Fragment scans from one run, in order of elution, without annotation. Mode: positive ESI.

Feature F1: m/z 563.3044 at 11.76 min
<peaks>
- Mz 301.8079 Int 3
- Mz 323.1446 Int 3
- Mz 374.1520 Int 3
- Mz 389.1619 Int 3
- Mz 403.1871 Int 4
- Mz 404.2083 Int 4
- Mz 405.1996 Int 8
- Mz 418.2195 Int 3
- Mz 419.2212 Int 13
- Mz 431.2063 Int 3
- Mz 432.2021 Int 3
- Mz 433.2058 Int 11
- Mz 434.2094 Int 4
- Mz 435.2499 Int 17
- Mz 447.2183 Int 18
- Mz 448.2214 Int 4
- Mz 449.2119 Int 2
- Mz 461.2436 Int 4
- Mz 462.2498 Int 3
- Mz 490.2633 Int 3
- Mz 506.2407 Int 3
- Mz 507.2656 Int 4
- Mz 520.2416 Int 3
- Mz 535.2522 Int 3
- Mz 535.3111 Int 3
- Mz 536.2705 Int 5
- Mz 536.3092 Int 6
- Mz 563.3010 Int 100
</peaks>

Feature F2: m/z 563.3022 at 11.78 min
<peaks>
- Mz 82.9470 Int 3
- Mz 171.0528 Int 3
- Mz 201.8558 Int 3
- Mz 273.1385 Int 3
- Mz 304.2072 Int 4
- Mz 392.1943 Int 3
- Mz 404.1906 Int 3
- Mz 405.2052 Int 6
- Mz 417.2098 Int 5
- Mz 419.2212 Int 9
- Mz 432.2014 Int 3
- Mz 433.2070 Int 12
- Mz 433.2390 Int 8
- Mz 434.2167 Int 3
- Mz 434.2487 Int 4
- Mz 435.2487 Int 7
- Mz 436.0746 Int 4
- Mz 447.2136 Int 10
- Mz 448.2177 Int 4
- Mz 448.2619 Int 5
- Mz 460.2228 Int 3
- Mz 461.2390 Int 9
- Mz 474.2451 Int 3
- Mz 478.2318 Int 3
- Mz 507.2603 Int 4
- Mz 535.2753 Int 5
- Mz 535.3261 Int 5
- Mz 563.3022 Int 100
</peaks>

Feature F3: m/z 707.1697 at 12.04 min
<peaks>
- Mz 203.0425 Int 1
- Mz 210.0144 Int 1
- Mz 223.0593 Int 2
- Mz 266.9969 Int 3
- Mz 268.0015 Int 1
- Mz 273.9055 Int 1
- Mz 282.0580 Int 1
- Mz 285.0116 Int 1
- Mz 285.8911 Int 1
- Mz 299.0788 Int 2
- Mz 345.9506 Int 1
- Mz 347.7965 Int 1
- Mz 355.0650 Int 3
- Mz 357.0694 Int 1
- Mz 371.1049 Int 2
- Mz 372.1041 Int 1
- Mz 373.1018 Int 2
- Mz 387.7471 Int 2
- Mz 430.0826 Int 1
- Mz 445.1170 Int 1
- Mz 447.1246 Int 3
- Mz 497.6884 Int 1
- Mz 579.9645 Int 1
- Mz 647.6351 Int 1
- Mz 703.2979 Int 1
- Mz 704.5116 Int 1
- Mz 705.2675 Int 1
- Mz 707.1694 Int 100
</peaks>

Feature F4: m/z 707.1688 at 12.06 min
<peaks>
- Mz 205.1085 Int 1
- Mz 214.9830 Int 1
- Mz 223.0553 Int 1
- Mz 224.0632 Int 1
- Mz 225.0470 Int 1
- Mz 225.0779 Int 2
- Mz 267.0038 Int 1
- Mz 267.9976 Int 2
- Mz 270.0109 Int 1
- Mz 270.9685 Int 1
- Mz 281.0536 Int 1
- Mz 284.9499 Int 1
- Mz 297.0882 Int 1
- Mz 300.0537 Int 1
- Mz 309.8226 Int 1
- Mz 335.9789 Int 1
- Mz 359.0318 Int 2
- Mz 371.1006 Int 1
- Mz 373.1062 Int 1
- Mz 374.1012 Int 2
- Mz 414.0519 Int 1
- Mz 423.1593 Int 1
- Mz 428.1935 Int 1
- Mz 446.1304 Int 1
- Mz 568.0507 Int 1
- Mz 626.7546 Int 1
- Mz 703.4944 Int 1
- Mz 707.1679 Int 100
</peaks>

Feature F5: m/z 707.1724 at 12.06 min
<peaks>
- Mz 126.0932 Int 3
- Mz 168.0476 Int 2
- Mz 223.0596 Int 2
- Mz 233.0244 Int 2
- Mz 268.0007 Int 3
- Mz 268.8141 Int 2
- Mz 284.0264 Int 2
- Mz 287.0106 Int 2
- Mz 289.0045 Int 2
- Mz 298.0836 Int 2
- Mz 299.0596 Int 2
- Mz 343.0035 Int 2
- Mz 357.0587 Int 2
- Mz 358.0757 Int 2
- Mz 370.9559 Int 2
- Mz 373.1018 Int 2
- Mz 374.0978 Int 2
- Mz 380.7835 Int 2
- Mz 389.3227 Int 2
- Mz 431.1024 Int 2
- Mz 447.1159 Int 5
- Mz 448.1142 Int 3
- Mz 460.8058 Int 2
- Mz 537.6970 Int 2
- Mz 564.6075 Int 2
- Mz 614.6909 Int 2
- Mz 705.4970 Int 4
- Mz 707.1681 Int 100
</peaks>

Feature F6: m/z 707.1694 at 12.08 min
<peaks>
- Mz 119.9824 Int 7
- Mz 227.0487 Int 7
- Mz 237.9768 Int 3
- Mz 275.1596 Int 7
- Mz 282.8273 Int 4
- Mz 283.1247 Int 10
- Mz 287.1091 Int 4
- Mz 299.0669 Int 6
- Mz 317.8905 Int 5
- Mz 331.2679 Int 9
- Mz 343.0197 Int 12
- Mz 369.1552 Int 5
- Mz 371.0643 Int 6
- Mz 372.1029 Int 10
- Mz 381.1134 Int 6
- Mz 388.9872 Int 7
- Mz 391.8719 Int 7
- Mz 446.1211 Int 8
- Mz 528.8320 Int 8
- Mz 538.2361 Int 6
- Mz 565.4284 Int 5
- Mz 599.3065 Int 3
- Mz 662.9269 Int 4
- Mz 673.6915 Int 5
- Mz 707.1704 Int 100
</peaks>

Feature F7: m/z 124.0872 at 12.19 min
<peaks>
- Mz 116.9670 Int 4
- Mz 124.0871 Int 100
</peaks>

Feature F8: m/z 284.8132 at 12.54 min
<peaks>
- Mz 80.9483 Int 17
- Mz 96.9289 Int 9
- Mz 150.9600 Int 10
- Mz 151.1439 Int 11
- Mz 152.9642 Int 32
- Mz 156.9831 Int 10
- Mz 179.1137 Int 13
- Mz 209.0874 Int 12
- Mz 224.1645 Int 9
- Mz 226.0953 Int 11
- Mz 227.9763 Int 11
- Mz 234.0055 Int 9
- Mz 234.8962 Int 16
- Mz 237.9912 Int 16
- Mz 243.8595 Int 13
- Mz 243.8924 Int 13
- Mz 256.8821 Int 17
- Mz 259.9023 Int 10
- Mz 261.8944 Int 100
- Mz 262.9023 Int 19
- Mz 262.9819 Int 11
- Mz 263.8899 Int 28
- Mz 279.9035 Int 56
- Mz 280.8871 Int 11
- Mz 281.8976 Int 24
- Mz 283.1100 Int 14
- Mz 283.2249 Int 11
- Mz 284.8095 Int 34
</peaks>

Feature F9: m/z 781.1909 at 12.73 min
<peaks>
- Mz 194.9844 Int 3
- Mz 223.0596 Int 3
- Mz 224.9850 Int 2
- Mz 225.0412 Int 4
- Mz 225.0639 Int 3
- Mz 227.0420 Int 2
- Mz 266.0157 Int 2
- Mz 267.9987 Int 4
- Mz 281.0531 Int 3
- Mz 285.0128 Int 5
- Mz 286.0035 Int 3
- Mz 287.0000 Int 2
- Mz 299.0581 Int 4
- Mz 355.0737 Int 5
- Mz 357.0730 Int 3
- Mz 358.9947 Int 3
- Mz 371.0915 Int 3
- Mz 372.1140 Int 3
- Mz 373.1162 Int 2
- Mz 393.1194 Int 2
- Mz 446.1181 Int 4
- Mz 447.1259 Int 7
- Mz 464.9564 Int 2
- Mz 504.1366 Int 2
- Mz 692.6388 Int 2
- Mz 694.0084 Int 2
- Mz 779.4996 Int 3
- Mz 781.1907 Int 100
</peaks>

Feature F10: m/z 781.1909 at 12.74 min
<peaks>
- Mz 168.0558 Int 6
- Mz 169.0588 Int 2
- Mz 177.0556 Int 3
- Mz 209.0145 Int 2
- Mz 210.0131 Int 3
- Mz 224.0677 Int 5
- Mz 225.0397 Int 7
- Mz 226.0418 Int 5
- Mz 228.0438 Int 3
- Mz 285.0189 Int 5
- Mz 301.0641 Int 4
- Mz 328.7672 Int 2
- Mz 355.8897 Int 2
- Mz 356.0680 Int 5
- Mz 357.0710 Int 2
- Mz 358.0621 Int 2
- Mz 359.0070 Int 2
- Mz 371.0854 Int 4
- Mz 371.1143 Int 5
- Mz 372.0883 Int 2
- Mz 374.0953 Int 3
- Mz 392.1160 Int 2
- Mz 417.0349 Int 3
- Mz 445.0976 Int 3
- Mz 447.1380 Int 4
- Mz 528.2365 Int 3
- Mz 766.5869 Int 3
- Mz 781.1849 Int 100
</peaks>

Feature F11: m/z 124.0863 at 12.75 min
<peaks>
- Mz 81.0535 Int 3
- Mz 124.0860 Int 100
</peaks>

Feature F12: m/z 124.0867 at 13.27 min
<peaks>
- Mz 123.0891 Int 5
- Mz 123.9643 Int 14
- Mz 124.0372 Int 8
- Mz 124.0867 Int 100
</peaks>

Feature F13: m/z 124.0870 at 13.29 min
<peaks>
- Mz 123.0912 Int 5
- Mz 123.9647 Int 15
- Mz 124.0364 Int 14
- Mz 124.0602 Int 3
- Mz 124.0870 Int 100
</peaks>

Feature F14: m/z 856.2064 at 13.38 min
<peaks>
- Mz 87.0436 Int 4
- Mz 135.9933 Int 4
- Mz 225.0369 Int 5
- Mz 227.0415 Int 3
- Mz 266.9972 Int 5
- Mz 269.0011 Int 5
- Mz 284.8177 Int 3
- Mz 286.0175 Int 7
- Mz 286.9904 Int 5
- Mz 287.1878 Int 3
- Mz 341.0152 Int 4
- Mz 345.9964 Int 3
- Mz 346.0375 Int 3
- Mz 353.0671 Int 3
- Mz 355.0592 Int 3
- Mz 356.0736 Int 4
- Mz 357.0615 Int 6
- Mz 360.0280 Int 5
- Mz 371.1075 Int 10
- Mz 372.0986 Int 7
- Mz 373.0948 Int 16
- Mz 374.1076 Int 4
- Mz 429.0838 Int 4
- Mz 445.1220 Int 5
- Mz 447.1179 Int 5
- Mz 520.8967 Int 3
- Mz 852.2568 Int 3
- Mz 856.2082 Int 100
</peaks>

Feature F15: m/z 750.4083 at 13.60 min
<peaks>
- Mz 191.1435 Int 3
- Mz 269.0916 Int 2
- Mz 317.0319 Int 3
- Mz 331.1406 Int 6
- Mz 387.2050 Int 3
- Mz 631.4352 Int 3
- Mz 637.2979 Int 2
- Mz 653.3181 Int 4
- Mz 693.3523 Int 10
- Mz 694.3660 Int 3
- Mz 695.3582 Int 4
- Mz 696.3380 Int 2
- Mz 709.3832 Int 100
- Mz 710.3855 Int 59
- Mz 711.3824 Int 46
- Mz 712.3859 Int 21
- Mz 713.3848 Int 3
- Mz 750.4149 Int 3
</peaks>

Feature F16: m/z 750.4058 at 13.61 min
<peaks>
- Mz 219.0927 Int 3
- Mz 331.1457 Int 8
- Mz 333.0637 Int 2
- Mz 387.2134 Int 3
- Mz 471.1544 Int 4
- Mz 473.1518 Int 2
- Mz 487.1826 Int 3
- Mz 523.2112 Int 2
- Mz 693.3506 Int 21
- Mz 694.3544 Int 6
- Mz 695.3446 Int 5
- Mz 695.3873 Int 2
- Mz 709.3820 Int 100
- Mz 709.4576 Int 3
- Mz 710.3851 Int 50
- Mz 711.3815 Int 36
- Mz 712.3875 Int 10
- Mz 713.3853 Int 3
</peaks>

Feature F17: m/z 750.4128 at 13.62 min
<peaks>
- Mz 191.1441 Int 2
- Mz 219.0910 Int 3
- Mz 317.0434 Int 3
- Mz 331.1406 Int 4
- Mz 387.2108 Int 3
- Mz 471.1538 Int 3
- Mz 487.1800 Int 2
- Mz 639.2881 Int 2
- Mz 693.3500 Int 13
- Mz 694.3588 Int 6
- Mz 695.3583 Int 5
- Mz 709.3809 Int 100
- Mz 710.3871 Int 43
- Mz 711.3837 Int 36
- Mz 712.3849 Int 20
- Mz 750.4096 Int 2
</peaks>

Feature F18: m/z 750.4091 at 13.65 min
<peaks>
- Mz 219.0914 Int 3
- Mz 331.1461 Int 4
- Mz 471.1499 Int 4
- Mz 487.1802 Int 4
- Mz 637.2905 Int 2
- Mz 693.3484 Int 10
- Mz 694.3562 Int 3
- Mz 695.3537 Int 4
- Mz 696.3561 Int 2
- Mz 709.3815 Int 100
- Mz 710.3840 Int 44
- Mz 711.3811 Int 39
- Mz 712.3885 Int 17
- Mz 713.3886 Int 2
- Mz 750.4078 Int 2
</peaks>

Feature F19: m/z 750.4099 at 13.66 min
<peaks>
- Mz 331.1475 Int 3
- Mz 387.2090 Int 2
- Mz 471.1513 Int 3
- Mz 487.1814 Int 4
- Mz 653.3193 Int 2
- Mz 693.3522 Int 11
- Mz 694.3561 Int 5
- Mz 695.3492 Int 5
- Mz 709.3815 Int 100
- Mz 710.3857 Int 46
- Mz 711.3844 Int 40
- Mz 712.3843 Int 14
- Mz 713.3979 Int 2
</peaks>

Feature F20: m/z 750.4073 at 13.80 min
<peaks>
- Mz 190.9022 Int 2
- Mz 215.9950 Int 2
- Mz 219.0915 Int 4
- Mz 239.1639 Int 2
- Mz 271.0768 Int 3
- Mz 317.0306 Int 3
- Mz 321.2665 Int 2
- Mz 331.1428 Int 5
- Mz 332.1499 Int 2
- Mz 333.0711 Int 2
- Mz 369.1956 Int 3
- Mz 388.2012 Int 2
- Mz 441.3019 Int 2
- Mz 489.1942 Int 2
- Mz 505.1956 Int 3
- Mz 653.3232 Int 4
- Mz 678.2828 Int 2
- Mz 693.3508 Int 12
- Mz 694.3504 Int 4
- Mz 695.3502 Int 6
- Mz 696.3963 Int 2
- Mz 709.3817 Int 100
- Mz 710.3166 Int 3
- Mz 710.3858 Int 48
- Mz 711.3845 Int 28
- Mz 712.3895 Int 23
- Mz 713.4231 Int 4
- Mz 750.4078 Int 6
</peaks>

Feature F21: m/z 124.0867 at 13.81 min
<peaks>
- Mz 123.0644 Int 2
- Mz 123.0910 Int 13
- Mz 123.9645 Int 10
- Mz 124.0391 Int 6
- Mz 124.0870 Int 100
</peaks>

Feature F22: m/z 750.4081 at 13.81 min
<peaks>
- Mz 167.0089 Int 3
- Mz 168.0578 Int 3
- Mz 184.8344 Int 4
- Mz 191.1415 Int 5
- Mz 237.1010 Int 7
- Mz 269.0998 Int 4
- Mz 317.0347 Int 5
- Mz 333.0634 Int 4
- Mz 385.1622 Int 3
- Mz 447.1502 Int 6
- Mz 449.1354 Int 5
- Mz 473.1548 Int 5
- Mz 505.1996 Int 6
- Mz 615.3931 Int 3
- Mz 631.4197 Int 4
- Mz 653.3143 Int 7
- Mz 677.3145 Int 6
- Mz 693.3499 Int 20
- Mz 694.3525 Int 8
- Mz 695.3558 Int 8
- Mz 696.3533 Int 6
- Mz 709.3130 Int 7
- Mz 709.3799 Int 100
- Mz 710.3854 Int 50
- Mz 711.3773 Int 34
- Mz 712.3744 Int 13
- Mz 713.8322 Int 3
- Mz 731.2479 Int 4
</peaks>

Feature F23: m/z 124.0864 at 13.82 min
<peaks>
- Mz 82.0647 Int 2
- Mz 124.0868 Int 100
</peaks>

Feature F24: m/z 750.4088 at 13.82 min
<peaks>
- Mz 147.1163 Int 4
- Mz 176.0738 Int 4
- Mz 182.0549 Int 3
- Mz 221.1166 Int 4
- Mz 258.9891 Int 3
- Mz 269.0907 Int 5
- Mz 273.0639 Int 3
- Mz 290.1151 Int 3
- Mz 305.2119 Int 3
- Mz 330.1799 Int 5
- Mz 333.0597 Int 9
- Mz 364.7728 Int 5
- Mz 455.8330 Int 4
- Mz 471.1505 Int 8
- Mz 522.2095 Int 3
- Mz 633.4146 Int 4
- Mz 680.3135 Int 4
- Mz 693.3481 Int 10
- Mz 695.3549 Int 13
- Mz 696.3348 Int 5
- Mz 709.3785 Int 100
- Mz 710.3241 Int 5
- Mz 710.3786 Int 66
- Mz 710.4869 Int 3
- Mz 711.3732 Int 29
- Mz 712.3790 Int 17
- Mz 713.3929 Int 9
- Mz 750.4025 Int 5
</peaks>

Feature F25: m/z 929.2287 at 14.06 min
<peaks>
- Mz 87.9697 Int 6
- Mz 167.0482 Int 6
- Mz 184.9745 Int 12
- Mz 187.9032 Int 7
- Mz 223.0602 Int 6
- Mz 225.0540 Int 7
- Mz 268.9860 Int 8
- Mz 285.0094 Int 6
- Mz 295.9007 Int 8
- Mz 297.0802 Int 6
- Mz 299.0593 Int 20
- Mz 300.0540 Int 8
- Mz 301.0607 Int 6
- Mz 317.1052 Int 6
- Mz 325.9194 Int 7
- Mz 356.0675 Int 8
- Mz 357.0752 Int 8
- Mz 358.0696 Int 6
- Mz 359.0193 Int 7
- Mz 372.1014 Int 8
- Mz 431.0868 Int 8
- Mz 443.1161 Int 5
- Mz 445.1128 Int 8
- Mz 445.1605 Int 6
- Mz 446.1249 Int 8
- Mz 564.9142 Int 6
- Mz 669.1723 Int 5
- Mz 929.2224 Int 100
</peaks>

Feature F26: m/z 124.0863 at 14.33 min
<peaks>
- Mz 83.0612 Int 2
- Mz 124.0857 Int 100
</peaks>

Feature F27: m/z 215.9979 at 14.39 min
<peaks>
- Mz 80.9521 Int 18
- Mz 87.9765 Int 20
- Mz 89.9808 Int 6
- Mz 90.9772 Int 14
- Mz 121.0816 Int 6
- Mz 145.9475 Int 8
- Mz 146.9386 Int 5
- Mz 160.0352 Int 7
- Mz 173.9426 Int 6
- Mz 173.9863 Int 100
- Mz 174.1010 Int 5
- Mz 174.9583 Int 6
- Mz 202.0890 Int 9
- Mz 211.1225 Int 4
- Mz 215.9945 Int 51
</peaks>

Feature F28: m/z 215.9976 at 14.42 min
<peaks>
- Mz 80.9466 Int 12
- Mz 87.9765 Int 51
- Mz 88.0503 Int 5
- Mz 90.9739 Int 5
- Mz 130.9803 Int 5
- Mz 172.8962 Int 3
- Mz 173.9859 Int 100
- Mz 191.9991 Int 5
- Mz 208.0943 Int 9
- Mz 210.1796 Int 6
- Mz 215.9951 Int 26
</peaks>

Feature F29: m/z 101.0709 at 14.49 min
<peaks>
- Mz 100.0768 Int 6
- Mz 100.1144 Int 15
- Mz 101.0712 Int 100
</peaks>

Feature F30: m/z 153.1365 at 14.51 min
<peaks>
- Mz 109.0759 Int 9
- Mz 112.1104 Int 8
- Mz 153.1368 Int 100
</peaks>

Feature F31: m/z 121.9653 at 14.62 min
<peaks>
- Mz 103.9556 Int 3
- Mz 121.9653 Int 100
</peaks>

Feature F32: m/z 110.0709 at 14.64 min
<peaks>
- Mz 78.9290 Int 10
- Mz 88.0049 Int 94
- Mz 97.0100 Int 100
- Mz 98.0094 Int 31
- Mz 100.0108 Int 23
- Mz 106.0116 Int 48
- Mz 110.0741 Int 71
</peaks>

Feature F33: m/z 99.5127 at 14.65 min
<peaks>
- Mz 88.0041 Int 15
- Mz 97.0114 Int 59
- Mz 97.5146 Int 29
- Mz 99.5130 Int 100
</peaks>

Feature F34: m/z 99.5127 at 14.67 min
<peaks>
- Mz 79.0012 Int 6
- Mz 87.0061 Int 4
- Mz 88.0058 Int 11
- Mz 89.0042 Int 10
- Mz 97.0099 Int 100
- Mz 98.0083 Int 17
</peaks>

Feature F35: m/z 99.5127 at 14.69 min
<peaks>
- Mz 76.9346 Int 8
- Mz 79.9968 Int 11
- Mz 88.0041 Int 34
- Mz 89.0028 Int 12
- Mz 97.0088 Int 100
- Mz 98.0093 Int 8
</peaks>

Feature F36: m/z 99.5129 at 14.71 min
<peaks>
- Mz 87.0040 Int 18
- Mz 88.0086 Int 46
- Mz 89.0019 Int 22
- Mz 90.9477 Int 33
- Mz 94.9456 Int 16
- Mz 95.9950 Int 24
- Mz 97.0100 Int 100
- Mz 97.9890 Int 21
- Mz 98.0081 Int 46
</peaks>

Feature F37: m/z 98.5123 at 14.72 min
<peaks>
- Mz 87.0052 Int 100
- Mz 88.0036 Int 6
- Mz 88.0247 Int 19
- Mz 90.9480 Int 6
- Mz 95.0110 Int 11
- Mz 96.0094 Int 100
- Mz 97.0101 Int 43
</peaks>

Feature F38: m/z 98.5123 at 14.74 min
<peaks>
- Mz 78.0014 Int 5
- Mz 86.0062 Int 5
- Mz 87.0049 Int 100
- Mz 90.9467 Int 9
- Mz 95.0104 Int 5
- Mz 96.0089 Int 50
- Mz 97.0080 Int 8
</peaks>

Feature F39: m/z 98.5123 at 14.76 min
<peaks>
- Mz 77.9974 Int 16
- Mz 86.0086 Int 7
- Mz 87.0057 Int 50
- Mz 88.0044 Int 17
- Mz 96.0091 Int 100
- Mz 97.0073 Int 29
</peaks>

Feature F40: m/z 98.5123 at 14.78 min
<peaks>
- Mz 86.0067 Int 6
- Mz 87.0052 Int 100
- Mz 88.0075 Int 4
- Mz 90.9429 Int 5
- Mz 95.0123 Int 7
- Mz 95.0290 Int 4
- Mz 96.0082 Int 40
- Mz 96.1087 Int 3
- Mz 97.0088 Int 26
</peaks>

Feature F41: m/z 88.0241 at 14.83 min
<peaks>
- Mz 78.0030 Int 83
- Mz 86.0066 Int 77
- Mz 86.5075 Int 100
</peaks>

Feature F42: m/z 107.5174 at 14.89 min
<peaks>
- Mz 86.0073 Int 100
- Mz 90.9482 Int 52
- Mz 96.0071 Int 53
- Mz 105.0148 Int 39
</peaks>

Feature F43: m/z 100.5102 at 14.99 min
<peaks>
- Mz 78.0051 Int 28
- Mz 87.0056 Int 100
- Mz 88.0052 Int 13
- Mz 89.0085 Int 13
- Mz 90.9466 Int 25
- Mz 96.0113 Int 39
- Mz 97.0117 Int 21
- Mz 98.0086 Int 9
- Mz 98.9403 Int 7
</peaks>

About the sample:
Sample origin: Citrus sinensis
MS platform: maXis 4G
Material: leaf
Extract: ethanol (100%)
Title: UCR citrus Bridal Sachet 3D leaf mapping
